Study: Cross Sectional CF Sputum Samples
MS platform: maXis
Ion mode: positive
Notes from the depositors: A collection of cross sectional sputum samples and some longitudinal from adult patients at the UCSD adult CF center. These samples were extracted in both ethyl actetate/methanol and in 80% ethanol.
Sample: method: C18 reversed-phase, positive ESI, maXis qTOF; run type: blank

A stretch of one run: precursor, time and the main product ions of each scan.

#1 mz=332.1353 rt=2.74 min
303.1658/10,270.0544/9,242.9018/8,228.1813/8,215.1088/9,164.0907/11,160.9956/8,156.9894/5,150.0377/6,149.0358/100,106.0023/10,104.9988/83

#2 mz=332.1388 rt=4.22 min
241.0708/8,236.9522/13,184.9849/12,184.9146/12,171.0420/10,165.0931/7,165.0599/11,158.9159/9,155.0150/6,150.0347/30,149.0699/18,149.0301/100,106.0063/11,105.0002/30,97.9550/10,85.1161/13,82.9050/10,81.0306/12,56.9244/12

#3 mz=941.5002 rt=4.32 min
937.9955/57,919.4699/65,902.8247/54,884.0308/62,825.0450/65,790.0229/60,781.8085/68,775.7949/97,723.0268/75,720.7301/60,705.8698/89,693.9787/79,688.0729/56,675.8792/68,675.7759/56,668.8946/75,643.9543/67,632.9139/62,631.9991/76,620.1262/54,601.8376/100,514.9020/60,450.2363/52,425.2416/57,311.1722/97,207.0699/59,146.9338/90,132.9635/100

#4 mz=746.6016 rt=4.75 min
746.6095/19,683.4671/20,609.5585/18,609.5045/13,570.3470/15,546.2798/13,538.0452/15,532.9803/13,472.8103/13,457.2364/12,416.2141/14,407.3433/18,374.7256/23,344.9735/16,340.9641/15,337.0907/13,328.1252/12,297.1794/13,258.1268/15,252.8423/16,243.1155/13,185.1120/14,185.0497/18,184.0500/100,175.0121/14,163.9862/14,154.0560/13,104.0134/12

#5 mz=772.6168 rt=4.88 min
730.2131/10,729.4612/12,725.0759/11,611.5428/12,609.5092/11,605.0464/13,586.5258/12,580.9399/10,542.3282/10,508.3687/11,462.2234/10,385.8477/12,360.3954/10,326.1583/10,290.1274/10,266.2679/12,249.1162/11,222.8697/11,214.1329/10,194.9700/14,184.0908/13,184.0501/100,169.1051/12,163.9811/10,142.1364/10,129.0198/12,121.0519/13,86.0599/15

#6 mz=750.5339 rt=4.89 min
748.6041/26,746.6075/27,692.3148/16,622.3463/18,567.8240/20,559.3340/16,418.2850/17,414.2291/18,400.0417/16,388.1747/15,387.2783/15,387.0436/18,386.2539/15,367.8267/21,345.1562/17,320.1757/16,246.1597/16,231.0914/18,201.0661/20,187.1209/17,185.0512/18,184.0496/100,163.9894/17,163.0810/15,131.0537/15,105.0380/18,86.0585/58,72.0101/17

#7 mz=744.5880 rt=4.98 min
744.5845/11,704.4554/5,595.1608/6,545.0120/6,536.0457/5,475.7802/8,448.1636/6,391.8298/5,335.1595/9,296.1418/6,291.9929/6,267.2615/5,267.0861/5,265.0237/5,254.1749/8,242.1307/6,228.1181/7,212.8199/6,185.0506/11,184.0508/100,181.0845/6,176.0051/7,169.1128/6,164.9781/6,163.9811/6,147.0472/6,110.0405/6,71.9511/6

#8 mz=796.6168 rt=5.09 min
735.5060/15,671.0969/12,566.2852/10,532.9478/11,522.7582/11,517.9378/10,507.0113/13,359.2451/13,359.0228/12,339.1419/13,339.0979/10,326.1545/16,316.7661/11,309.1381/10,267.1249/12,251.0812/13,212.0866/14,195.0226/15,193.9717/13,190.0596/11,184.0791/14,184.0500/100,175.0067/12,171.0445/10,168.8620/20,162.0239/14,152.0486/17,104.0174/12

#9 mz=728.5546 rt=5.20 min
607.0088/10,585.4977/13,511.4212/11,461.8425/10,422.7939/13,421.0339/11,391.2790/10,360.2180/10,347.1702/12,338.2766/12,337.2628/22,337.0960/11,327.2219/10,309.2710/12,307.2884/13,305.2608/14,269.7831/13,263.2203/11,204.0684/11,185.1362/11,184.0497/100,175.1221/11,175.0620/11,155.0372/10,133.0668/12,130.0449/12,120.0476/14,86.0617/11

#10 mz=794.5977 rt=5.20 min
735.5314/13,657.5145/9,605.5756/9,603.6194/8,599.0614/9,590.5430/8,526.3098/8,449.2206/9,448.1762/10,427.8120/8,405.3275/10,339.3149/12,337.0912/10,335.0394/9,321.9639/9,297.1725/11,296.9532/8,268.2635/8,251.1380/9,213.1391/11,186.1006/10,185.0524/8,184.0500/100,150.9865/9,143.0268/11,118.0062/9,86.0578/10,84.0442/11

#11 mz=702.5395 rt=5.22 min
563.5332/9,559.6021/8,559.4925/8,543.5001/10,490.6595/9,438.2866/14,424.2381/8,389.9550/8,363.2012/8,341.2835/9,339.3361/11,339.2764/47,337.2604/10,321.8712/8,315.2502/8,312.2490/11,266.2372/8,265.2325/9,257.8106/7,184.0491/100,166.8657/7,154.9853/8,138.0720/8,135.9888/7,121.0672/13,98.9495/7,86.0572/9,81.0315/8

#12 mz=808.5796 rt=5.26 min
784.5681/11,770.4943/10,749.5076/12,710.0327/10,697.4921/10,681.2183/11,669.6096/10,576.7548/10,575.5333/14,571.7196/12,567.2413/13,514.0139/14,505.7856/15,454.1299/12,414.8847/10,390.7286/12,372.7193/14,337.2655/15,327.9919/10,327.2146/11,299.1497/11,232.8112/10,232.1080/12,184.0508/100,120.0323/12,110.0417/14,103.9120/10,64.9480/10

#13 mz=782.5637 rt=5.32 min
782.5730/14,779.1602/7,768.5978/7,724.5148/9,673.0043/9,669.4814/7,643.5968/8,607.5479/8,599.4881/11,498.8399/7,362.2699/7,339.2703/8,338.0959/7,247.0871/7,243.0288/9,240.2258/7,186.0511/9,185.0545/8,184.0936/8,184.0495/100,151.1210/9,146.9581/9,140.9136/9,140.0407/11,134.9705/7,113.1008/8,113.0247/9,84.0187/8

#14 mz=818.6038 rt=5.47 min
818.6070/12,816.5682/10,782.5767/7,746.4723/7,715.2871/7,637.5393/7,582.0093/7,496.3745/8,471.0183/8,440.9295/8,402.7863/8,337.9206/7,332.1494/7,322.7816/8,285.9371/10,282.0207/7,277.0879/9,230.0652/7,220.0915/8,186.2119/7,185.0519/11,184.0495/100,169.0380/7,168.0184/8,155.1141/9,129.0696/8,124.9664/8,81.0378/9

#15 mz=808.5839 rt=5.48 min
808.5775/8,754.5201/10,749.4973/6,734.1023/6,709.5140/5,667.5899/5,634.7363/5,627.5262/6,622.3564/5,604.5381/6,603.5659/5,562.3094/7,553.2623/5,522.7996/7,500.9244/6,474.3721/5,395.2333/5,337.2641/5,264.2475/7,207.9780/5,184.0501/100,176.0420/6,165.9654/6,164.9603/7,146.9539/10,124.9698/6,86.0618/6,85.0684/6

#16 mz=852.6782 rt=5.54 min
850.6619/8,849.6308/7,823.0315/8,808.0029/8,794.5907/11,793.6050/8,789.5825/7,781.5648/9,768.5757/9,737.5266/7,734.0808/7,722.0657/8,683.0692/8,544.0334/8,532.0583/8,529.0499/10,407.2110/7,394.8936/7,339.2776/8,313.1430/9,312.0745/10,252.1126/8,200.7759/8,187.1301/11,184.0498/100,135.0768/9,134.9774/8,86.0581/18

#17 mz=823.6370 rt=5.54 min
810.5214/11,766.5564/10,764.5524/10,762.4761/10,754.5312/9,685.0168/10,664.4554/10,603.3364/10,561.0610/12,559.7809/11,547.1166/10,531.3047/14,366.1245/15,364.0619/9,310.1984/9,308.8727/10,290.9374/9,278.9009/12,192.1100/9,185.0528/10,184.0511/100,183.8967/10,150.9792/11,149.0723/10,146.9557/9,119.8603/10,86.9793/12,63.9500/12

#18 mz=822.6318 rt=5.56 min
768.4928/8,763.5466/7,754.5159/7,706.2980/6,688.1888/6,656.3325/7,634.4106/6,621.3004/7,567.4688/6,507.1727/6,498.7820/6,483.1541/7,447.1500/6,394.8302/6,326.1583/8,302.1385/6,298.1672/7,287.1855/7,274.8056/8,246.1130/8,192.0493/7,186.0518/7,185.0598/15,184.0499/100,150.9841/10,146.9580/7,132.0161/10,126.9771/7

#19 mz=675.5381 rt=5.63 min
593.3821/11,577.5190/14,572.1761/12,560.4932/12,545.2904/11,485.2537/15,475.2166/14,381.9292/11,343.0191/11,340.1826/14,338.9407/12,333.2224/15,305.1106/15,275.1946/12,242.1492/11,223.1398/11,219.1926/14,186.0545/12,185.0536/14,184.0501/100,179.0488/13,170.9406/12,164.0982/20,140.0381/27,107.0798/13,96.0473/14,93.0367/16,86.0599/14

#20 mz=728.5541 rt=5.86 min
589.5417/5,587.5384/7,586.5267/7,585.5219/8,542.4858/5,478.3291/4,393.2899/4,392.2779/4,390.2661/11,364.2570/8,363.2800/10,362.2672/4,361.2641/6,340.2883/6,339.2767/20,338.2629/15,337.2635/13,292.2784/5,287.2496/4,279.2419/4,265.2330/7,184.0505/100,165.1340/4,124.8286/4,111.0839/4,108.1153/4,97.0752/4,81.0306/4

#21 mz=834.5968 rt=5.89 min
834.5967/21,832.6276/12,831.5639/11,830.5723/19,818.4865/11,808.5754/12,802.5327/12,787.6506/10,783.5305/11,776.5881/14,775.5351/16,772.5112/12,655.5077/11,652.6606/10,652.5218/13,647.4988/15,633.6397/11,479.3205/11,474.3546/10,444.2499/10,364.9157/10,363.3035/13,284.1747/11,221.2254/14,203.1572/12,184.0496/100,119.9692/14,86.0580/27

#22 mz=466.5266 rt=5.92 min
466.5252/100,423.2682/8,403.9119/7,326.1152/7,324.3047/10,321.1903/13,320.2539/11,319.9943/13,313.1815/10,313.1534/11,309.1487/9,295.3008/9,293.2886/10,293.1320/7,273.0058/8,268.0161/14,267.1153/12,252.0651/8,242.2266/12,232.1141/9,230.0801/6,214.2271/15,208.9022/7,196.0903/11,134.9751/8,121.0694/9,98.9475/11,80.9088/10

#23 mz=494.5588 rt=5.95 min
494.5586/100,491.5053/7,443.1695/7,412.4265/5,392.2195/9,350.2961/7,337.0876/5,320.3073/7,304.9787/4,277.8758/8,271.2545/10,254.2573/8,247.1120/6,238.2269/7,235.1133/8,228.2292/11,213.0520/8,203.1152/7,199.1424/8,184.0476/6,183.1290/9,177.1331/9,123.0112/6,89.0221/10

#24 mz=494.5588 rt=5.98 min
494.5582/100,492.4493/7,457.7767/8,450.1189/6,443.3331/7,437.2637/7,435.1877/8,430.4645/5,410.9384/5,385.0323/6,351.1415/5,329.1490/6,311.3375/8,303.1382/8,270.3004/7,241.1018/9,239.0840/9,237.7762/6,213.9324/5,187.1220/8,176.9746/7,165.1392/8,157.0791/9,134.9706/7,127.0310/7,120.8639/5,100.0584/9,86.0544/10

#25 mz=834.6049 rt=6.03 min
834.5969/17,832.6064/8,830.5574/12,816.0709/8,780.5904/8,775.5144/8,772.5980/10,772.5446/8,746.4996/8,735.5352/8,651.6196/9,561.1924/8,471.2163/8,366.1319/11,361.2599/8,337.0911/8,243.2735/10,186.0571/9,185.0528/8,184.0754/10,184.0508/100,156.8174/8,153.9868/8,147.9624/8,146.9485/8,129.0717/8,124.9685/8,79.8888/10

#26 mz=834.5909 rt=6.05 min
834.5968/20,832.6172/11,830.5616/19,782.5676/10,776.6066/12,776.5652/10,775.5787/10,773.6012/8,772.8802/9,772.5001/8,769.5954/11,766.5652/8,752.5128/16,695.4568/9,523.4133/10,387.2783/8,365.2871/7,362.2750/8,361.2516/11,344.7925/10,220.1563/9,216.9057/9,185.0551/9,184.0502/100,177.1014/8,158.0973/9,132.0915/10,46.0505/9

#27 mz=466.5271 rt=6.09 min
466.5248/100,464.5094/9,426.2014/7,410.2812/5,374.1867/10,364.1791/9,362.2998/5,357.1493/9,330.9399/9,323.2278/11,321.0334/5,313.1779/8,294.3005/16,270.2991/8,268.2829/10,261.1956/8,243.2672/7,215.1552/6,214.2317/9,193.9911/10,176.0471/10,151.0206/7,135.9841/8,134.9680/8,130.8784/11,128.0481/7,97.0654/11,85.0609/11

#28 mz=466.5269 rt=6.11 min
466.5273/100,464.5184/7,464.2857/5,463.2882/5,458.9382/4,453.2831/5,409.2392/6,405.2075/6,381.3428/4,361.0335/5,334.0540/5,323.1958/5,321.7928/6,315.8682/4,294.3017/6,293.2886/7,278.9772/4,270.2927/5,245.0661/4,243.2829/5,242.8179/6,242.2575/8,226.2362/7,157.0914/5,129.9656/5,125.0308/5,119.0518/6,111.0860/7

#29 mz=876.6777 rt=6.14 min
876.6788/11,874.6583/14,819.6061/8,818.4987/9,817.6008/8,814.5338/8,808.5740/11,804.5677/8,768.5692/10,671.6285/8,599.5000/10,560.4917/13,526.3605/8,361.2643/8,339.1021/8,338.0951/21,337.0934/30,313.2663/9,302.9341/10,185.0502/9,184.0845/15,184.0497/100,183.9831/8,133.0555/8,124.9709/9,98.9496/8,92.1241/12,68.0754/10

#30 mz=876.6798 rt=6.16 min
876.6765/35,874.6910/11,820.0118/10,819.6077/10,818.6069/16,817.6029/14,760.5178/12,759.5457/12,756.5474/11,728.5170/23,625.5098/11,603.5270/11,601.5245/12,560.5009/11,538.5021/10,447.3268/10,338.1043/11,337.0929/61,287.9846/12,197.0578/10,185.0473/14,184.1530/10,184.0506/100,146.9581/10,135.0861/9,124.9731/16,123.0885/12,97.0616/10

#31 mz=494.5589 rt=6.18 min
494.5586/100,492.5855/4,490.4348/2,462.1206/3,391.9753/3,390.1904/3,363.1670/3,338.8125/3,320.3237/3,300.2338/3,293.1591/3,270.3042/4,257.8169/2,254.2318/3,242.2667/4,242.1770/3,227.1821/4,220.2653/2,213.2058/3,197.0855/2,188.9976/3,184.0518/3,154.9827/3,153.9720/3,113.0965/2,112.9654/3,90.0872/2,86.0607/3

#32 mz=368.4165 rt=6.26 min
368.4133/100,340.9312/8,325.3152/8,324.3101/13,255.1077/8,245.1720/9,183.1560/13,165.0012/12,147.0955/9,119.0172/7,111.0839/8,111.0462/5,105.0340/13

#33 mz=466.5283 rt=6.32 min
466.5270/100,463.3183/3,462.7023/2,462.3346/3,444.7823/3,431.2772/2,422.3731/2,401.3312/3,392.2944/4,352.0397/4,341.9928/3,336.8542/4,312.3062/3,301.0958/4,300.1100/3,294.2973/2,270.2928/5,244.2763/3,243.2674/4,242.2655/8,227.2332/3,226.1167/3,224.9314/3,215.2370/4,214.2344/3,184.9254/4,174.9647/3,149.1063/4

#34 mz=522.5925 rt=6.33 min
522.5900/100,520.3705/5,492.6873/4,490.7741/4,481.2203/3,446.3181/5,409.4284/4,404.2397/4,391.2162/5,381.3196/4,358.1836/5,352.2001/4,329.3111/3,317.1840/4,308.2790/5,305.8196/6,287.3001/5,270.2961/3,270.2699/5,268.2799/4,265.2552/7,264.2547/10,252.2464/4,243.1403/4,226.1137/4,184.0475/5,179.1154/4,125.0642/3

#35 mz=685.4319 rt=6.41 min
685.4305/100,680.5859/9,665.4655/14,664.4605/12,570.4136/12,567.6964/9,554.3336/13,552.3253/10,547.4771/13,496.2695/9,423.2194/15,392.1842/12,376.2782/10,369.1964/9,339.2777/11,337.0987/14,328.1145/16,323.2174/10,316.9434/12,311.2462/10,297.2275/12,281.0432/15,267.1609/12,239.0778/11,227.2182/11,184.0511/37,146.0508/10,109.0644/12

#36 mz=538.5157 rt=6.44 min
536.6104/13,536.4639/5,477.2897/5,299.2890/9,283.2691/13,282.2967/5,282.2632/26,281.2894/5,273.1960/5,270.3002/4,270.2662/4,266.2534/8,265.2562/17,264.2521/100,256.2459/4,253.2574/5,252.2503/20,251.2101/4,236.2203/4,223.1782/6,208.2043/5,188.0965/5,173.0969/6,152.1201/6,124.0875/5,117.0403/5,109.0704/6,91.0182/6

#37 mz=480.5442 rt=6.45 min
480.5400/100,464.4908/9,410.0595/8,390.9168/8,355.2805/9,349.7898/10,340.2826/10,339.2719/10,337.0929/14,299.0486/12,285.0015/8,282.2672/7,272.2505/7,271.2836/7,257.1882/8,239.1358/7,227.2208/7,224.0510/7,223.0406/12,184.9792/7,184.1823/7,183.1880/8,176.1262/7,140.0414/7,133.0529/13,99.0760/10,92.8622/9,81.0358/8

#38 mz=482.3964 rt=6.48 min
480.7188/10,480.5408/100,480.3049/8,465.2072/11,462.4799/9,413.2990/12,355.0712/10,337.1460/11,326.2803/12,322.2922/8,307.1003/7,301.0406/12,299.0643/7,285.2515/9,270.2960/9,268.2798/11,256.2445/12,254.2288/11,242.2620/13,240.2442/8,228.2158/18,225.0237/12,224.1775/9,151.1157/8,151.0745/10,149.0140/8,133.0544/15,89.0202/10

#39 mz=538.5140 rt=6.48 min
536.6046/11,520.5070/5,492.5460/5,481.2115/7,394.2102/5,321.3044/5,299.2839/6,284.2789/5,283.2667/5,282.2639/28,281.2783/11,280.2870/7,266.2590/17,265.2570/17,264.2526/100,253.2538/6,252.2498/11,247.1370/6,247.1152/7,246.9058/7,205.8160/5,157.0167/6,137.1017/5,133.0553/7,126.8360/8,122.0691/5,109.0685/5,68.0507/5

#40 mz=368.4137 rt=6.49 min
368.4119/100,366.7295/11,365.9837/7,350.1920/7,325.3187/6,324.3209/13,269.8027/14,264.2604/8,257.2141/12,249.1508/6,241.1047/8,240.1487/10,224.0525/10,213.0897/5,203.1606/12,203.0756/9,196.0625/10,177.0459/4,163.1318/8,145.0696/11,137.0971/7,121.0716/14,102.0173/8,94.0330/11

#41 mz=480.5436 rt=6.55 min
480.5392/100,478.3333/6,463.8323/7,452.1458/6,448.1978/6,393.4769/7,388.4298/7,365.0985/8,339.2733/7,323.0962/9,302.0421/7,285.0705/6,284.2722/6,270.2996/7,269.1764/7,263.1082/6,257.2749/6,257.2494/15,256.2498/15,247.2248/7,228.2054/12,226.1976/8,209.0232/6,198.1255/9,172.0604/10,168.0804/10,160.9478/7,100.0445/8

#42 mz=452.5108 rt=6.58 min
452.5096/100,447.6680/7,435.6942/6,397.3274/9,397.2805/13,354.3230/10,326.3708/11,318.1306/8,268.2835/9,256.2780/11,253.0292/15,239.1365/10,205.0783/15,198.1620/10,168.9994/11,156.1486/14,144.8903/11,135.0585/9,127.1141/16,120.0696/14,91.0185/6,90.8990/10,79.0044/8

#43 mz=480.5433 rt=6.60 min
480.5454/100,478.5349/5,478.5074/5,477.3260/5,473.8621/4,465.1052/3,464.5180/4,449.4659/5,396.8481/4,383.4701/5,372.1140/5,337.0956/8,316.1798/4,298.3120/4,284.2858/5,282.2614/7,271.3009/6,270.3047/8,257.2560/5,256.2458/12,239.2288/5,231.2098/6,228.2445/6,226.2370/6,214.2323/8,169.1804/8,125.0977/7

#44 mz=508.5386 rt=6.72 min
508.5409/100,505.5718/4,381.3782/3,381.3200/4,354.3864/4,326.3382/4,293.1289/4,284.2849/4,282.2512/3,278.0054/5,270.2963/4,267.0896/3,258.9966/4,257.2529/4,256.2501/4,227.1794/4,226.2066/3,186.1713/3,184.0479/3,177.0831/4,174.9123/3,157.1589/4,142.9080/4,133.0578/4,117.0750/4,97.0655/3,89.0259/5,83.0065/4

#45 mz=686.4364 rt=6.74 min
686.4327/100,683.5038/8,683.2569/8,643.3347/9,643.2944/9,610.3737/12,578.5040/9,574.2469/9,554.4882/10,552.3204/10,545.5647/9,533.0631/10,496.4187/12,459.2112/10,456.2637/11,391.2675/11,353.1784/8,336.3181/11,300.2031/8,256.1090/9,184.0500/75,183.9642/9,175.1279/9,133.0527/11,119.0497/10,117.0168/9,111.0839/8,98.9515/9

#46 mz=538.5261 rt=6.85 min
536.6031/27,534.0547/8,521.3142/7,502.5007/7,499.2972/7,494.5467/7,492.5605/7,378.2010/9,360.0257/8,300.2981/9,299.2881/32,298.2325/7,283.2680/37,282.3010/13,282.2627/100,281.2804/23,278.2903/8,265.2579/21,264.2528/42,252.2489/14,227.9230/7,188.0423/10,184.1826/8,141.1355/7,128.0459/7,124.0854/8,113.0310/9,95.0521/10

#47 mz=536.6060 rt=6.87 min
536.6067/59,497.2773/9,453.4691/9,349.7083/7,299.2890/15,285.1876/8,283.2674/15,282.2646/100,281.2787/21,280.2869/10,265.2524/14,264.2505/47,262.2293/9,254.2477/8,254.2223/13,253.9276/8,239.2290/8,239.0929/9,236.2150/9,228.7490/10,213.1216/10,199.1086/8,186.8419/8,164.9296/10,116.0722/7,96.0531/13,95.0481/8,85.0646/10

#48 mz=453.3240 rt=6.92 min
453.3187/31,436.4757/33,427.2404/34,403.8598/47,393.1923/41,343.1736/29,321.2935/40,309.8760/57,284.2885/48,270.2926/40,258.2512/42,257.2490/39,256.2539/63,255.2313/40,254.2631/35,242.2698/39,228.2533/30,228.2119/69,227.2360/40,217.0930/40,200.1768/82,198.2063/35,188.0257/34,187.0135/100,149.0552/41,117.0339/40,113.0288/57,88.0415/50

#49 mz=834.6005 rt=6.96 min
834.6046/24,832.5829/14,831.7094/9,802.3806/7,780.5437/8,777.5397/8,776.5970/9,776.5115/7,775.5253/17,748.4990/7,709.4965/8,652.5286/7,651.5956/8,650.5151/8,630.5562/7,403.1931/7,361.2652/11,343.6602/8,319.1343/9,185.0529/15,184.0500/100,183.9718/7,164.0066/7,162.9262/7,146.9523/16,107.0510/7,86.0645/10,65.9182/7

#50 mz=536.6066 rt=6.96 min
536.6054/100,534.5720/11,534.3605/8,520.5665/8,363.1633/15,355.0525/10,299.2910/24,285.3186/9,284.3292/10,283.2661/22,282.2642/87,282.2308/10,281.2798/17,269.0652/10,265.2524/13,264.2505/45,260.1302/8,253.2581/8,252.2490/19,236.2274/9,209.1725/8,174.9910/11,142.1341/9,118.9932/9,115.0440/22,101.0154/9,96.0493/8,89.0221/10

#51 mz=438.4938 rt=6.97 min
438.4965/100,415.8207/8,401.0962/8,396.4118/6,384.1665/14,379.1913/10,371.1513/5,288.1397/8,270.2993/9,266.2679/8,265.0981/7,263.9405/9,254.0513/8,253.0730/6,244.1706/6,241.2467/7,226.1973/7,226.1166/7,214.2310/12,195.1032/6,157.9898/8,121.0672/7,108.0512/10,107.0489/7,102.0594/8,85.0592/9
